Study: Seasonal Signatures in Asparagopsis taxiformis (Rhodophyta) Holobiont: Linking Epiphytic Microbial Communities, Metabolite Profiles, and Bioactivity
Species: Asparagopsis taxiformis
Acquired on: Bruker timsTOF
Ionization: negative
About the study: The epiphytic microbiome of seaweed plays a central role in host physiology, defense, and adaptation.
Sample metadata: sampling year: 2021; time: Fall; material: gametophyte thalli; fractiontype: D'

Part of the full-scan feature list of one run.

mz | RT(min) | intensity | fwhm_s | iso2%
494.7322 | 5.67 | 4.4e3 | 9 | -
292.7646 | 5.67 | 4.4e3 | 95 | -
568.7577 | 5.67 | 3.9e3 | 6 | -
312.8541 | 5.67 | 2.9e3 | 11 | -
310.8557 | 5.67 | 2.1e3 | 8 | -
492.7356 | 5.67 | 2.0e3 | 7 | -
462.7691 | 5.67 | 1.6e3 | 19 | -
460.7705 | 5.67 | 1.5e3 | 8 | -
240.7521 | 5.67 | 1.3e3 | 16 | -
608.6040 | 5.67 | 1.2e3 | 5 | -
337.2024 | 5.69 | 5.2e3 | 8 | -
502.6008 | 5.69 | 5.1e3 | 7 | -
570.7551 | 5.69 | 3.7e3 | 7 | -
496.6308 | 5.69 | 3.7e3 | 8 | -
494.6327 | 5.69 | 3.4e3 | 6 | -
414.6831 | 5.69 | 3.0e3 | 56 | -
334.8565 | 5.69 | 3.0e3 | 6 | -
244.8280 | 5.69 | 2.8e3 | 32 | -
422.6745 | 5.69 | 2.3e3 | 28 | -
676.4949 | 5.69 | 2.2e3 | 14 | -
312.8367 | 5.69 | 2.0e3 | 17 | -
838.3626 | 5.69 | 2.0e3 | 5 | -
840.3622 | 5.69 | 1.8e3 | 5 | -
536.6829 | 5.71 | 4.4e3 | 9 | -
336.8543 | 5.71 | 4.3e3 | 9 | -
338.8528 | 5.71 | 3.1e3 | 8 | -
588.6005 | 5.71 | 2.1e3 | 16 | -
592.5935 | 5.71 | 1.9e3 | 10 | -
626.5977 | 5.71 | 1.7e3 | 18 | -
588.7009 | 5.71 | 1.6e3 | 18 | -
390.7655 | 5.71 | 1.4e3 | 5 | -
310.8390 | 5.74 | 3.7e3 | 18 | -
469.6893 | 5.74 | 2.4e3 | 5 | -
308.8406 | 5.74 | 2.3e3 | 16 | -
250.7538 | 5.74 | 2.0e3 | 64 | -
632.6849 | 5.74 | 1.6e3 | 12 | -
460.7529 | 5.76 | 4.0e3 | 7 | -
672.6352 | 5.76 | 3.7e3 | 10 | -
458.7545 | 5.76 | 3.7e3 | 8 | -
682.6260 | 5.76 | 3.4e3 | 8 | -
